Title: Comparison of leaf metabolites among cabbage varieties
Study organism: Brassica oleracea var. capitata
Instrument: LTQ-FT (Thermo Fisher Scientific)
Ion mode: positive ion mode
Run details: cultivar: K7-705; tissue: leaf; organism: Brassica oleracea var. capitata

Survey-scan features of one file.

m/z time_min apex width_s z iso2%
810.340 0.10 4.5e4 9 - -
610.241 0.10 1.4e4 16 - -
1361.215 0.10 1.0e4 13 - -
818.378 0.10 9.0e3 13 - -
834.410 0.16 3.4e4 12 2 -
641.288 0.16 7.6e3 16 - -
1119.727 0.18 4.3e4 12 - -
310.003 0.18 3.6e4 9 - -
1080.888 0.18 2.7e4 7 - -
612.290 0.18 2.6e4 12 - -
608.275 0.18 2.4e4 13 - -
269.948 0.18 2.4e4 12 - -
267.949 0.18 1.9e4 13 - -
818.370 0.18 1.8e4 9 2 -
818.397 0.18 1.6e4 9 2 -
267.945 0.18 9.5e3 15 - -
313.002 0.18 7.6e3 15 - -
607.243 0.18 7.2e3 9 - -
1119.665 0.20 6.7e3 13 - -
265.952 0.27 1.4e4 16 - -
309.986 0.27 1.1e4 9 - -
834.410 0.47 3.9e4 7 2 -
641.271 0.47 3.5e4 9 - -
380.032 0.47 3.5e4 19 - -
1360.764 0.47 3.5e4 10 2 -
626.280 0.47 3.0e4 7 - -
269.948 0.47 2.9e4 9 - -
570.326 0.47 2.0e4 33 2 -
1102.636 0.47 1.9e4 23 - -
309.986 0.47 1.8e4 7 - -
1080.557 0.47 1.7e4 9 - -
818.397 0.47 1.6e4 12 - -
1080.889 0.47 1.6e4 7 3 -
608.274 0.47 1.6e4 9 - -
1495.733 0.47 1.4e4 12 - -
826.411 0.47 1.2e4 9 - -
829.891 0.47 1.1e4 13 - -
611.262 0.47 9.8e3 9 - -
611.300 0.47 8.1e3 9 - -
834.894 0.47 7.3e3 9 - -
1118.767 0.47 6.4e3 9 - -
810.325 0.50 1.2e4 16 - -
308.977 0.50 1.0e4 9 - -
1233.553 0.50 8.1e3 27 - -
810.977 0.50 7.6e3 7 - -
1253.538 0.50 6.9e3 16 - -
843.456 0.57 7.8e3 44 - -
1115.026 0.62 9.3e3 15 - -
812.422 0.65 3.4e4 12 - -
541.282 0.65 2.4e4 9 - -
1080.221 0.65 2.1e4 10 - -
307.989 0.65 1.9e4 15 - -
818.369 0.65 1.7e4 12 2 -
818.898 0.65 1.6e4 10 2 -
309.986 0.65 1.4e4 13 - -
640.288 0.65 1.4e4 10 - -
626.345 0.65 1.3e4 10 - -
812.405 0.65 1.1e4 22 - -
811.458 0.65 1.1e4 10 - -
829.391 0.65 1.1e4 10 - -
609.207 0.65 7.0e3 12 - -
1336.880 0.65 6.0e3 23 - -
311.988 0.72 3.3e4 9 - -
610.306 0.72 2.7e4 10 - -
834.911 0.72 2.6e4 12 - -
269.948 0.72 2.2e4 12 - -
811.877 0.72 2.0e4 10 - -
534.937 0.72 1.8e4 12 - -
376.028 0.72 1.8e4 10 - -
1120.731 0.72 1.8e4 10 - -
378.029 0.72 1.6e4 9 - -
1116.562 0.72 1.5e4 12 - -
223.574 0.72 1.4e4 10 - -
611.278 0.72 1.4e4 5 - -
267.946 0.72 1.4e4 10 - -
1103.632 0.72 1.2e4 9 - -
811.944 0.72 1.0e4 13 - -
625.302 0.72 1.0e4 9 - -
821.392 0.72 8.7e3 13 - -
607.234 0.72 7.4e3 9 - -
380.022 0.72 6.9e3 10 - -
223.571 0.72 6.3e3 18 - -
378.042 0.74 1.0e4 14 - -
235.183 0.77 2.5e4 8 - -
1123.055 0.92 8.5e3 8 - -
810.979 0.92 7.0e3 15 - -
311.999 0.95 3.9e4 9 - -
269.948 0.95 3.8e4 5 - -
834.412 0.95 3.4e4 10 2 -
309.986 0.95 3.3e4 9 - -
534.938 0.95 3.2e4 11 - -
570.327 0.95 3.1e4 11 - -
1115.560 0.95 3.0e4 12 - -
608.276 0.95 2.2e4 16 - -
657.267 0.95 2.2e4 15 - -
821.912 0.95 2.0e4 21 - -
626.346 0.95 2.0e4 17 - -
640.289 0.95 1.9e4 10 - -
1080.558 0.95 1.8e4 24 - -
308.978 0.95 1.7e4 7 - -
613.278 0.95 1.5e4 7 - -
1360.717 0.95 1.4e4 10 2 -
1217.522 0.95 1.4e4 9 1 -
1114.526 0.95 1.3e4 9 2 -
306.981 0.95 1.2e4 22 - -
829.395 0.95 1.2e4 12 - -
1118.694 0.95 1.1e4 14 1 -
1280.563 0.95 7.0e3 11 - -
1119.772 0.95 6.4e3 12 - -
1234.560 0.95 6.4e3 12 - -
810.477 1.00 7.7e3 10 - -
235.183 1.05 2.6e4 19 - -
1125.613 1.05 7.7e3 24 - -
818.397 1.10 3.1e4 10 - -
818.368 1.10 1.6e4 22 2 -
1122.548 1.10 1.5e4 9 - -
818.897 1.10 1.4e4 12 - -
609.229 1.10 1.4e4 16 - -
265.949 1.10 1.2e4 21 - -
310.008 1.10 9.8e3 16 - -
1220.570 1.10 9.0e3 21 - -
380.032 1.14 3.0e4 9 - -
311.992 1.17 3.8e4 18 - -
811.903 1.17 2.7e4 18 - -
311.988 1.17 2.7e4 16 - -
1495.751 1.17 2.0e4 9 - -
1102.619 1.17 1.8e4 23 - -
236.182 1.17 1.4e4 12 - -
265.952 1.17 1.4e4 18 - -
378.025 1.17 1.4e4 7 - -
267.946 1.17 1.2e4 18 - -
236.180 1.17 7.4e3 16 - -
843.457 1.17 7.1e3 21 - -
625.265 1.19 8.3e3 12 - -
1360.766 1.22 4.6e4 24 - -
311.999 1.22 2.3e4 8 - -
313.992 1.22 1.8e4 18 - -
810.284 1.22 8.4e3 11 - -
381.036 1.22 6.9e3 13 - -
810.339 1.37 3.6e4 6 2 -
609.219 1.37 1.1e4 15 - -
378.041 1.37 1.0e4 12 - -
308.978 1.37 9.7e3 21 - -
235.185 1.37 6.8e3 9 - -
1336.879 1.39 6.1e3 12 - -
235.176 1.45 4.6e4 8 1 -
311.992 1.45 3.8e4 9 - -
380.032 1.45 3.8e4 13 - -
312.998 1.45 3.7e4 18 - -
1115.558 1.45 3.2e4 13 - -
610.306 1.45 2.5e4 8 - -
570.326 1.45 2.3e4 19 - -
1080.888 1.45 2.2e4 9 - -
579.270 1.45 2.1e4 15 - -
265.951 1.45 2.1e4 15 - -
313.992 1.45 1.9e4 4 - -
1120.730 1.45 1.7e4 12 - -
626.346 1.45 1.6e4 19 - -
657.267 1.45 1.6e4 21 - -
267.949 1.45 1.5e4 12 - -
818.369 1.45 1.4e4 8 2 -
611.301 1.45 1.3e4 17 - -
1103.747 1.45 1.3e4 15 - -
223.574 1.45 1.0e4 8 - -
1118.769 1.45 8.2e3 13 - -
810.980 1.45 8.1e3 24 - -
311.988 1.47 2.6e4 8 - -
834.911 1.47 1.9e4 19 - -
378.031 1.47 1.4e4 9 - -
376.029 1.47 1.2e4 6 - -
818.898 1.47 7.4e3 12 - -
1369.258 1.47 7.3e3 24 - -
810.790 1.50 6.2e3 15 - -
541.282 1.55 2.9e4 17 - -
612.290 1.55 2.5e4 7 - -
534.938 1.55 1.8e4 7 - -
313.992 1.55 1.7e4 6 - -
309.986 1.55 1.6e4 9 - -
819.920 1.55 1.2e4 22 - -
1217.520 1.55 1.2e4 7 - -
609.220 1.55 1.2e4 6 - -
811.460 1.55 1.2e4 6 - -
1361.218 1.55 1.1e4 6 - -
640.289 1.55 1.1e4 10 - -
611.279 1.55 1.1e4 12 - -
810.476 1.55 1.0e4 19 - -
609.210 1.55 8.9e3 7 - -
1361.719 1.55 8.2e3 7 - -
1125.657 1.55 6.2e3 7 - -
1123.648 1.59 3.0e4 10 - -
311.999 1.59 2.2e4 9 - -
1362.776 1.59 9.9e3 9 - -
308.010 1.59 6.1e3 12 1 -
307.989 1.65 7.4e3 7 - -
236.182 1.70 7.7e3 6 - -
540.946 1.73 2.3e4 6 - -
834.869 1.96 2.8e4 8 - -
236.182 1.96 2.6e4 13 - -
309.984 1.96 1.7e4 19 - -
376.048 1.96 1.4e4 15 - -
